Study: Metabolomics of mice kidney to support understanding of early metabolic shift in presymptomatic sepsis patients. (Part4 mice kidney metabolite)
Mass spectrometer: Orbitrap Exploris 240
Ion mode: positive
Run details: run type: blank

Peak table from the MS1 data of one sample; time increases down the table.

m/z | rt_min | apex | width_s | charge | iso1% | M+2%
139.075 | 8.96 | 6.9e4 | 8 | - | - | -
244.191 | 8.96 | 6.4e4 | 6 | - | - | -
181.050 | 8.97 | 4.1e5 | 4 | - | - | -
359.291 | 8.97 | 2.6e5 | 4 | - | - | -
579.293 | 8.97 | 2.2e5 | 3 | - | - | -
361.327 | 8.97 | 1.4e5 | 11 | - | - | -
502.840 | 8.97 | 6.5e4 | 3 | - | - | -
207.174 | 8.98 | 1.8e5 | 13 | - | - | -
600.698 | 8.98 | 7.7e4 | 3 | - | - | -
686.439 | 8.98 | 7.3e4 | 9 | - | - | -
441.298 | 8.98 | 6.5e4 | 8 | - | - | -
332.331 | 9.00 | 3.0e5 | 4 | - | - | -
258.279 | 9.00 | 1.4e5 | 3 | - | - | -
654.259 | 9.00 | 1.1e5 | 10 | - | - | -
699.268 | 9.00 | 9.9e4 | 9 | - | - | -
189.112 | 9.00 | 8.3e4 | 12 | - | - | -
548.452 | 9.00 | 7.5e4 | 10 | - | - | -
277.237 | 9.01 | 3.1e5 | 3 | - | - | -
217.143 | 9.01 | 3.1e5 | 9 | - | - | -
394.280 | 9.01 | 1.1e5 | 4 | - | - | -
548.504 | 9.01 | 9.2e4 | 13 | - | - | -
557.348 | 9.01 | 8.0e4 | 10 | - | - | -
359.243 | 9.02 | 3.4e5 | 3 | - | - | -
659.482 | 9.02 | 2.6e5 | 19 | - | - | -
413.266 | 9.02 | 1.1e5 | 11 | - | - | -
200.173 | 9.02 | 1.1e5 | 11 | - | - | -
111.080 | 9.02 | 7.5e4 | 9 | - | - | -
296.899 | 9.02 | 6.6e4 | 7 | - | - | -
526.431 | 9.02 | 6.1e4 | 5 | - | - | -
226.217 | 9.03 | 9.4e4 | 5 | - | - | -
188.128 | 9.03 | 8.9e4 | 12 | - | - | -
72.044 | 9.03 | 7.8e4 | 7 | - | - | -
70.073 | 9.03 | 7.0e4 | 5 | - | - | -
355.215 | 9.04 | 3.7e5 | 4 | - | - | -
399.179 | 9.04 | 2.3e5 | 3 | - | - | -
293.209 | 9.04 | 2.3e5 | 5 | - | - | -
198.185 | 9.04 | 8.9e4 | 24 | - | - | -
313.177 | 9.05 | 1.6e5 | 3 | - | - | -
139.112 | 9.05 | 9.7e4 | 22 | - | - | -
468.389 | 9.06 | 9.2e4 | 17 | - | - | -
221.117 | 9.06 | 9.1e4 | 24 | - | - | -
70.065 | 9.06 | 8.7e4 | 5 | - | - | -
127.112 | 9.06 | 7.9e4 | 18 | - | - | -
415.248 | 9.07 | 3.6e5 | 5 | - | - | -
316.321 | 9.07 | 2.9e5 | 3 | - | - | -
183.174 | 9.07 | 2.3e5 | 5 | - | - | -
356.248 | 9.07 | 1.5e5 | 5 | - | - | -
396.241 | 9.07 | 1.5e5 | 5 | - | - | -
394.316 | 9.07 | 1.5e5 | 3 | - | - | -
543.341 | 9.07 | 1.3e5 | 18 | - | - | -
565.567 | 9.07 | 1.2e5 | 20 | - | - | -
661.312 | 9.07 | 1.0e5 | 27 | - | - | -
296.258 | 9.07 | 9.9e4 | 7 | - | - | -
144.066 | 9.07 | 9.0e4 | 21 | - | - | -
142.086 | 9.07 | 6.9e4 | 13 | - | - | -
406.297 | 9.08 | 3.1e5 | 5 | - | - | -
375.255 | 9.08 | 2.9e5 | 4 | - | - | -
727.478 | 9.08 | 2.4e5 | 3 | - | - | -
411.253 | 9.08 | 2.1e5 | 5 | - | - | -
659.984 | 9.08 | 2.0e5 | 14 | - | - | -
399.251 | 9.08 | 1.8e5 | 3 | - | - | -
535.335 | 9.08 | 1.3e5 | 11 | - | - | -
239.200 | 9.08 | 1.3e5 | 51 | - | - | -
225.185 | 9.08 | 1.1e5 | 24 | - | - | -
193.122 | 9.08 | 9.7e4 | 13 | - | - | -
121.101 | 9.08 | 9.4e4 | 12 | - | - | -
131.070 | 9.09 | 1.9e5 | 5 | - | - | -
410.292 | 9.09 | 1.2e5 | 3 | - | - | -
405.301 | 9.09 | 1.0e5 | 5 | - | - | -
609.380 | 9.09 | 8.5e4 | 6 | - | - | -
689.493 | 9.10 | 9.9e4 | 11 | 2 | 103 | -
299.062 | 9.12 | 3.0e5 | 4 | - | - | -
592.128 | 9.12 | 2.6e5 | 4 | - | - | -
746.510 | 9.12 | 1.3e5 | 5 | - | - | -
253.143 | 9.12 | 1.2e5 | 14 | - | - | -
503.822 | 9.12 | 1.0e5 | 11 | - | - | -
364.834 | 9.12 | 9.4e4 | 9 | - | - | -
146.974 | 9.13 | 1.2e5 | 22 | - | - | -
345.309 | 9.14 | 1.9e5 | 3 | - | - | -
467.875 | 9.14 | 7.2e4 | 5 | - | - | -
445.224 | 9.15 | 2.2e5 | 3 | - | - | -
371.102 | 9.15 | 8.6e4 | 8 | - | - | -
89.085 | 9.15 | 6.6e4 | 6 | - | - | -
467.205 | 9.16 | 2.7e5 | 3 | - | - | -
660.487 | 9.16 | 1.8e5 | 9 | - | - | -
350.327 | 9.16 | 1.6e5 | 3 | - | - | -
244.191 | 9.16 | 8.9e4 | 6 | - | - | -
257.248 | 9.16 | 7.0e4 | 6 | - | - | -
341.267 | 9.17 | 1.7e5 | 4 | - | - | -
85.101 | 9.17 | 1.5e5 | 20 | - | - | -
616.463 | 9.18 | 1.7e5 | 5 | - | - | -
294.920 | 9.18 | 1.2e5 | 15 | - | - | -
264.253 | 9.18 | 1.2e5 | 5 | - | - | -
337.272 | 9.18 | 6.4e4 | 5 | - | - | -
255.232 | 9.19 | 3.7e5 | 12 | - | - | -
528.411 | 9.19 | 2.5e5 | 7 | - | - | -
484.385 | 9.19 | 2.5e5 | 5 | - | - | -
213.185 | 9.19 | 1.9e5 | 5 | - | - | -
572.437 | 9.19 | 1.8e5 | 5 | - | - | -
458.181 | 9.19 | 1.7e5 | 3 | - | - | -
236.072 | 9.19 | 1.1e5 | 7 | - | - | -
654.259 | 9.19 | 1.0e5 | 6 | - | - | -
153.127 | 9.19 | 8.2e4 | 5 | - | - | -
177.164 | 9.19 | 7.7e4 | 3 | - | - | -
127.075 | 9.19 | 6.3e4 | 3 | - | - | -
326.378 | 9.20 | 3.9e5 | 3 | - | - | -
387.274 | 9.20 | 2.4e5 | 5 | - | - | -
422.311 | 9.20 | 1.9e5 | 5 | - | - | -
376.297 | 9.20 | 1.4e5 | 7 | - | - | -
195.174 | 9.20 | 1.3e5 | 3 | - | - | -
361.327 | 9.20 | 1.2e5 | 8 | - | - | -
313.236 | 9.20 | 1.0e5 | 7 | - | - | -
699.268 | 9.20 | 9.4e4 | 5 | - | - | -
70.065 | 9.20 | 7.6e4 | 6 | - | - | -
482.406 | 9.20 | 6.6e4 | 4 | - | - | -
396.332 | 9.21 | 3.9e5 | 7 | - | - | -
440.358 | 9.21 | 2.5e5 | 9 | - | - | -
667.981 | 9.21 | 8.6e4 | 6 | - | - | -
437.374 | 9.23 | 1.4e5 | 3 | - | - | -
267.195 | 9.23 | 1.3e5 | 49 | - | - | -
295.226 | 9.23 | 1.2e5 | 26 | - | - | -
325.199 | 9.23 | 9.1e4 | 3 | - | - | -
300.290 | 9.24 | 2.1e5 | 5 | - | - | -
237.221 | 9.24 | 1.3e5 | 15 | - | - | -
438.379 | 9.24 | 1.2e5 | 20 | - | - | -
89.071 | 9.24 | 1.1e5 | 44 | - | - | -
503.205 | 9.25 | 3.2e5 | 5 | - | - | -
214.217 | 9.25 | 1.9e5 | 3 | - | - | -
637.970 | 9.25 | 1.7e5 | 16 | - | - | -
321.149 | 9.25 | 1.5e5 | 3 | - | - | -
225.148 | 9.25 | 1.2e5 | 32 | - | - | -
230.183 | 9.25 | 8.2e4 | 22 | - | - | -
318.244 | 9.26 | 4.7e5 | 4 | - | - | -
323.200 | 9.26 | 4.3e5 | 5 | - | - | -
201.185 | 9.26 | 4.1e5 | 3 | - | - | -
415.210 | 9.26 | 3.9e5 | 6 | - | - | -
385.293 | 9.26 | 3.8e5 | 4 | - | - | -
372.347 | 9.26 | 3.0e5 | 3 | - | - | -
315.234 | 9.26 | 2.6e5 | 3 | - | - | -
332.261 | 9.26 | 2.4e5 | 3 | - | - | -
394.329 | 9.26 | 2.1e5 | 3 | - | - | -
226.217 | 9.26 | 1.8e5 | 4 | - | - | -
645.466 | 9.26 | 1.6e5 | 10 | - | - | -
165.164 | 9.26 | 1.6e5 | 3 | - | - | -
397.128 | 9.26 | 1.5e5 | 3 | - | - | -
317.248 | 9.26 | 1.4e5 | 3 | - | - | -
158.096 | 9.26 | 1.1e5 | 36 | - | - | -
99.080 | 9.26 | 1.0e5 | 16 | - | - | -
197.154 | 9.26 | 1.0e5 | 36 | - | - | -
200.128 | 9.26 | 8.7e4 | 18 | - | - | -
574.449 | 9.27 | 4.3e5 | 3 | - | - | -
95.085 | 9.27 | 4.2e5 | 5 | - | - | -
301.218 | 9.27 | 4.0e5 | 4 | - | - | -
306.264 | 9.27 | 3.8e5 | 3 | - | - | -
310.238 | 9.27 | 3.4e5 | 4 | - | - | -
394.353 | 9.27 | 2.4e5 | 3 | - | - | -
81.070 | 9.27 | 2.4e5 | 20 | - | - | -
215.201 | 9.27 | 2.3e5 | 3 | - | - | -
375.146 | 9.27 | 2.0e5 | 3 | - | - | -
337.216 | 9.27 | 2.0e5 | 4 | - | - | -
377.254 | 9.27 | 1.7e5 | 4 | - | - | -
408.296 | 9.27 | 1.7e5 | 4 | - | - | -
341.210 | 9.27 | 1.6e5 | 3 | - | - | -
513.322 | 9.27 | 1.0e5 | 15 | - | - | -
131.961 | 9.27 | 9.2e4 | 38 | - | - | -
72.044 | 9.27 | 9.0e4 | 13 | - | - | -
143.070 | 9.27 | 7.5e4 | 7 | - | - | -
237.148 | 9.28 | 1.9e5 | 5 | - | - | -
135.117 | 9.28 | 1.0e5 | 15 | - | - | -
233.190 | 9.29 | 2.9e5 | 5 | - | - | -
645.967 | 9.29 | 1.2e5 | 5 | - | - | -
637.469 | 9.30 | 2.7e5 | 20 | - | - | -
257.247 | 9.30 | 1.2e5 | 18 | - | - | -
330.264 | 9.30 | 1.1e5 | 3 | - | - | -
526.432 | 9.31 | 9.2e4 | 14 | - | - | -
531.257 | 9.32 | 4.4e5 | 4 | 1 | 31 | -
407.336 | 9.32 | 1.8e5 | 4 | - | - | -
600.698 | 9.32 | 1.1e5 | 84 | - | - | -
151.112 | 9.32 | 1.1e5 | 30 | - | - | -
214.217 | 9.34 | 1.6e5 | 3 | - | - | -
434.852 | 9.35 | 8.2e4 | 9 | - | - | -
294.920 | 9.35 | 7.2e4 | 5 | - | - | -
86.060 | 9.35 | 6.8e4 | 5 | - | - | -
528.768 | 9.35 | 6.2e4 | 4 | - | - | -
248.230 | 9.36 | 7.2e4 | 3 | - | - | -
223.169 | 9.37 | 1.1e5 | 24 | - | - | -
198.185 | 9.37 | 8.4e4 | 17 | - | - | -
221.190 | 9.37 | 6.7e4 | 7 | - | - | -
220.935 | 9.38 | 7.9e4 | 9 | - | - | -
512.795 | 9.38 | 7.4e4 | 7 | - | - | -
255.158 | 9.38 | 7.2e4 | 9 | - | - | -
623.453 | 9.39 | 1.9e5 | 10 | 2 | 64 | -
395.277 | 9.39 | 1.3e5 | 5 | - | - | -
293.209 | 9.39 | 1.1e5 | 5 | - | - | -
469.296 | 9.39 | 8.9e4 | 7 | - | - | -
365.303 | 9.39 | 7.1e4 | 6 | - | - | -
281.912 | 9.39 | 6.1e4 | 3 | - | - | -
473.345 | 9.40 | 2.3e5 | 5 | - | - | -
253.216 | 9.40 | 2.0e5 | 6 | - | - | -
329.280 | 9.40 | 1.4e5 | 3 | - | - | -
355.285 | 9.40 | 1.1e5 | 6 | - | - | -
235.206 | 9.40 | 7.9e4 | 3 | - | - | -
684.204 | 9.40 | 7.6e4 | 6 | - | - | -
390.358 | 9.41 | 1.5e5 | 10 | - | - | -
763.471 | 9.41 | 1.3e5 | 4 | - | - | -
371.163 | 9.41 | 1.2e5 | 7 | - | - | -
344.226 | 9.42 | 3.3e5 | 9 | 1 | 22 | -
293.173 | 9.42 | 2.8e5 | 4 | - | - | -
413.251 | 9.42 | 2.0e5 | 4 | - | - | -
741.459 | 9.42 | 1.8e5 | 6 | 2 | 67 | -
349.181 | 9.42 | 1.8e5 | 7 | - | - | -
443.241 | 9.42 | 1.7e5 | 8 | - | - | -
244.191 | 9.42 | 8.6e4 | 16 | - | - | -
288.217 | 9.43 | 2.1e5 | 4 | - | - | -
267.268 | 9.43 | 1.4e5 | 45 | - | - | -
206.089 | 9.43 | 9.1e4 | 5 | - | - | -
139.112 | 9.43 | 8.2e4 | 12 | - | - | -
482.405 | 9.43 | 7.4e4 | 6 | - | - | -
213.160 | 9.43 | 7.3e4 | 14 | - | - | -
593.598 | 9.43 | 6.9e4 | 3 | - | - | -
719.445 | 9.45 | 2.6e5 | 5 | 2 | 98 | -
373.259 | 9.45 | 1.4e5 | 3 | - | - | -
253.142 | 9.45 | 7.5e4 | 10 | - | - | -
244.227 | 9.45 | 7.4e4 | 9 | - | - | -
697.432 | 9.46 | 4.2e5 | 5 | 2 | 86 | -
393.310 | 9.46 | 2.4e5 | 3 | - | - | -
225.184 | 9.46 | 1.1e5 | 12 | - | - | -
183.138 | 9.46 | 8.7e4 | 22 | - | - | -
129.055 | 9.46 | 8.7e4 | 16 | - | - | -
144.065 | 9.46 | 8.6e4 | 16 | - | - | -
579.362 | 9.46 | 8.3e4 | 7 | - | - | -
364.227 | 9.47 | 2.3e5 | 5 | - | - | -
615.957 | 9.47 | 1.8e5 | 20 | - | - | -
97.101 | 9.47 | 8.7e4 | 18 | - | - | -
296.899 | 9.47 | 8.4e4 | 11 | - | - | -
221.117 | 9.47 | 8.3e4 | 13 | - | - | -
214.217 | 9.48 | 1.3e5 | 3 | - | - | -
601.942 | 9.48 | 1.2e5 | 11 | - | - | -
557.348 | 9.48 | 1.1e5 | 26 | - | - | -
200.128 | 9.48 | 8.8e4 | 10 | - | - | -
70.065 | 9.48 | 7.3e4 | 15 | - | - | -
291.195 | 9.48 | 6.2e4 | 7 | - | - | -
513.322 | 9.49 | 1.0e5 | 14 | - | - | -
86.060 | 9.49 | 8.1e4 | 9 | - | - | -
315.134 | 9.49 | 6.3e4 | 3 | - | - | -
748.540 | 9.50 | 1.0e5 | 3 | - | - | -
601.440 | 9.51 | 1.5e5 | 11 | - | - | -
704.516 | 9.51 | 1.4e5 | 3 | - | - | -
537.536 | 9.51 | 7.3e4 | 9 | - | - | -
660.490 | 9.52 | 1.6e5 | 3 | - | - | -
469.294 | 9.52 | 9.3e4 | 4 | - | - | -
294.866 | 9.52 | 8.3e4 | 7 | - | - | -
615.456 | 9.53 | 2.5e5 | 18 | - | - | -
616.462 | 9.53 | 2.4e5 | 5 | - | - | -
189.112 | 9.53 | 8.3e4 | 26 | - | - | -
327.078 | 9.53 | 8.0e4 | 20 | - | - | -
313.310 | 9.53 | 6.9e4 | 4 | - | - | -
280.225 | 9.54 | 3.0e5 | 6 | - | - | -
269.209 | 9.54 | 2.6e5 | 5 | - | - | -
528.411 | 9.54 | 2.4e5 | 4 | - | - | -
285.242 | 9.54 | 2.3e5 | 9 | - | - | -
572.437 | 9.54 | 2.3e5 | 4 | - | - | -
264.253 | 9.54 | 2.2e5 | 3 | - | - | -
434.276 | 9.54 | 1.3e5 | 3 | - | - | -
273.097 | 9.54 | 1.2e5 | 3 | - | - | -
441.189 | 9.54 | 1.1e5 | 3 | - | - | -
72.044 | 9.54 | 9.9e4 | 10 | - | - | -
661.312 | 9.54 | 9.6e4 | 18 | - | - | -
601.374 | 9.54 | 8.4e4 | 12 | - | - | -
88.021 | 9.54 | 7.5e4 | 5 | - | - | -
163.075 | 9.54 | 7.1e4 | 10 | - | - | -
361.222 | 9.55 | 2.0e5 | 5 | - | - | -
495.224 | 9.55 | 7.3e4 | 7 | - | - | -
484.385 | 9.57 | 2.3e5 | 4 | - | - | -
424.761 | 9.57 | 7.3e4 | 6 | - | - | -
308.280 | 9.58 | 3.9e5 | 4 | - | - | -
433.274 | 9.58 | 3.9e5 | 9 | 2 | 63 | -
440.358 | 9.58 | 2.7e5 | 4 | - | - | -
396.332 | 9.58 | 2.6e5 | 4 | - | - | -
579.427 | 9.58 | 1.8e5 | 12 | - | - | -
143.070 | 9.58 | 9.4e4 | 18 | - | - | -
183.138 | 9.58 | 8.6e4 | 4 | - | - | -
103.075 | 9.58 | 7.0e4 | 7 | - | - | -
335.279 | 9.59 | 2.8e5 | 4 | - | - | -
352.306 | 9.59 | 2.1e5 | 7 | - | - | -
408.253 | 9.59 | 1.5e5 | 9 | - | - | -
411.262 | 9.59 | 1.4e5 | 5 | - | - | -
119.085 | 9.59 | 9.8e4 | 3 | - | - | -
244.227 | 9.59 | 8.5e4 | 7 | - | - | -
297.279 | 9.59 | 8.0e4 | 5 | - | - | -
267.231 | 9.59 | 7.3e4 | 9 | - | - | -
724.451 | 9.60 | 4.5e5 | 4 | 1 | 46 | -
936.569 | 9.60 | 4.4e5 | 9 | 1 | 68 | 23
644.495 | 9.60 | 2.5e5 | 4 | - | - | -
293.209 | 9.60 | 9.9e4 | 4 | - | - | -
491.308 | 9.60 | 9.3e4 | 12 | - | - | -
137.096 | 9.60 | 9.0e4 | 8 | - | - | -
315.134 | 9.60 | 6.5e4 | 6 | - | - | -
468.788 | 9.61 | 1.5e5 | 8 | 2 | 62 | -
280.264 | 9.61 | 1.2e5 | 6 | - | - | -
235.206 | 9.61 | 1.1e5 | 3 | - | - | -
125.032 | 9.61 | 8.7e4 | 25 | - | - | -
139.075 | 9.61 | 8.3e4 | 4 | - | - | -
564.359 | 9.61 | 7.3e4 | 12 | - | - | -
341.172 | 9.62 | 3.5e5 | 4 | - | - | -
250.178 | 9.62 | 2.9e5 | 7 | - | - | -
320.243 | 9.62 | 1.8e5 | 6 | - | - | -
298.274 | 9.62 | 1.7e5 | 7 | - | - | -
392.314 | 9.62 | 1.1e5 | 3 | - | - | -
197.154 | 9.62 | 7.9e4 | 5 | - | - | -
193.122 | 9.62 | 7.2e4 | 5 | - | - | -
768.478 | 9.63 | 1.6e5 | 3 | - | - | -
579.928 | 9.63 | 1.1e5 | 9 | - | - | -
537.536 | 9.63 | 9.7e4 | 4 | - | - | -
446.775 | 9.63 | 9.6e4 | 9 | - | - | -
134.959 | 9.63 | 8.7e4 | 5 | - | - | -
298.347 | 9.64 | 1.3e5 | 5 | - | - | -
366.777 | 9.64 | 1.1e5 | 3 | - | - | -
105.070 | 9.64 | 1.1e5 | 8 | - | - | -
277.180 | 9.64 | 9.5e4 | 24 | - | - | -
111.080 | 9.64 | 7.3e4 | 6 | - | - | -
375.290 | 9.65 | 4.2e5 | 4 | 2 | 41 | -
387.274 | 9.65 | 2.2e5 | 6 | - | - | -
452.280 | 9.65 | 1.9e5 | 10 | - | - | -
443.241 | 9.65 | 1.4e5 | 5 | - | - | -
144.066 | 9.65 | 7.9e4 | 4 | - | - | -
172.170 | 9.65 | 6.9e4 | 4 | - | - | -
397.304 | 9.66 | 2.9e5 | 3 | 2 | 44 | -
593.443 | 9.66 | 2.8e5 | 14 | 2 | 65 | -
295.226 | 9.66 | 9.1e4 | 7 | - | - | -
255.158 | 9.66 | 9.0e4 | 12 | - | - | -
135.117 | 9.66 | 8.6e4 | 11 | - | - | -
86.060 | 9.66 | 8.0e4 | 22 | - | - | -
227.164 | 9.67 | 1.9e5 | 7 | - | - | -
89.085 | 9.67 | 8.3e4 | 22 | - | - | -
469.329 | 9.67 | 7.3e4 | 8 | - | - | -
215.126 | 9.67 | 7.2e4 | 21 | - | - | -
325.178 | 9.69 | 3.1e5 | 7 | - | - | -
139.112 | 9.69 | 2.7e5 | 4 | - | - | -
199.133 | 9.69 | 1.8e5 | 5 | - | - | -
332.279 | 9.69 | 1.5e5 | 6 | - | - | -
193.143 | 9.69 | 9.4e4 | 92 | - | - | -
301.216 | 9.70 | 1.5e5 | 4 | - | - | -
420.319 | 9.70 | 1.0e5 | 21 | - | - | -
237.221 | 9.70 | 1.0e5 | 5 | - | - | -
684.204 | 9.70 | 6.9e4 | 6 | - | - | -
557.414 | 9.71 | 1.6e5 | 12 | 2 | 80 | -
137.096 | 9.71 | 9.3e4 | 73 | - | - | -
213.160 | 9.71 | 8.4e4 | 36 | - | - | -
415.211 | 9.71 | 8.1e4 | 59 | - | - | -
631.895 | 9.71 | 7.5e4 | 4 | - | - | -
230.183 | 9.71 | 6.5e4 | 10 | - | - | -
285.298 | 9.72 | 8.7e4 | 13 | - | - | -
467.875 | 9.72 | 8.6e4 | 11 | - | - | -
99.080 | 9.72 | 7.7e4 | 16 | - | - | -
249.206 | 9.72 | 7.7e4 | 12 | - | - | -
323.916 | 9.72 | 7.3e4 | 9 | - | - | -
372.347 | 9.73 | 3.5e5 | 4 | - | - | -
177.112 | 9.73 | 1.8e5 | 5 | - | - | -
70.073 | 9.73 | 1.2e5 | 34 | - | - | -
532.710 | 9.73 | 7.9e4 | 18 | - | - | -
163.075 | 9.73 | 7.7e4 | 57 | - | - | -
624.237 | 9.73 | 7.1e4 | 21 | - | - | -
540.332 | 9.74 | 3.5e5 | 10 | 1 | 40 | -
496.306 | 9.74 | 3.1e5 | 10 | 1 | 33 | -
394.330 | 9.74 | 2.9e5 | 3 | - | - | -
609.380 | 9.74 | 1.5e5 | 16 | - | - | -
71.049 | 9.74 | 1.2e5 | 3 | - | - | -
253.180 | 9.74 | 9.1e4 | 71 | - | - | -
267.231 | 9.74 | 8.9e4 | 30 | - | - | -
449.318 | 9.75 | 1.8e5 | 4 | - | - | -
391.315 | 9.75 | 1.1e5 | 3 | - | - | -
518.812 | 9.75 | 9.6e4 | 84 | - | - | -
244.191 | 9.75 | 8.5e4 | 69 | - | - | -
183.174 | 9.75 | 8.2e4 | 39 | - | - | -
103.075 | 9.75 | 6.8e4 | 12 | - | - | -
528.768 | 9.75 | 6.7e4 | 6 | - | - | -
287.149 | 9.76 | 7.4e4 | 30 | - | - | -
89.964 | 9.76 | 6.6e4 | 7 | - | - | -
302.305 | 9.77 | 6.1e4 | 5 | - | - | -
343.296 | 9.78 | 2.3e5 | 5 | - | - | -
535.902 | 9.78 | 7.9e4 | 8 | - | - | -
253.142 | 9.78 | 6.8e4 | 9 | - | - | -
174.962 | 9.78 | 5.0e4 | 4 | - | - | -
267.194 | 9.80 | 1.8e5 | 5 | - | - | -
72.044 | 9.80 | 8.7e4 | 34 | - | - | -
257.248 | 9.80 | 8.6e4 | 27 | - | - | -
406.121 | 9.81 | 1.9e5 | 5 | - | - | -
213.185 | 9.81 | 9.0e4 | 15 | - | - | -
675.418 | 9.81 | 8.3e4 | 6 | - | - | -
265.253 | 9.81 | 6.1e4 | 8 | - | - | -
227.201 | 9.82 | 3.0e5 | 5 | - | - | -
535.400 | 9.82 | 1.5e5 | 13 | - | - | -
670.233 | 9.82 | 9.8e4 | 9 | - | - | -
206.089 | 9.82 | 9.4e4 | 81 | - | - | -
244.227 | 9.82 | 9.1e4 | 12 | - | - | -
127.075 | 9.82 | 8.1e4 | 49 | - | - | -
394.352 | 9.82 | 7.1e4 | 10 | - | - | -
469.296 | 9.83 | 7.7e4 | 7 | - | - | -
570.458 | 9.83 | 5.9e4 | 3 | - | - | -
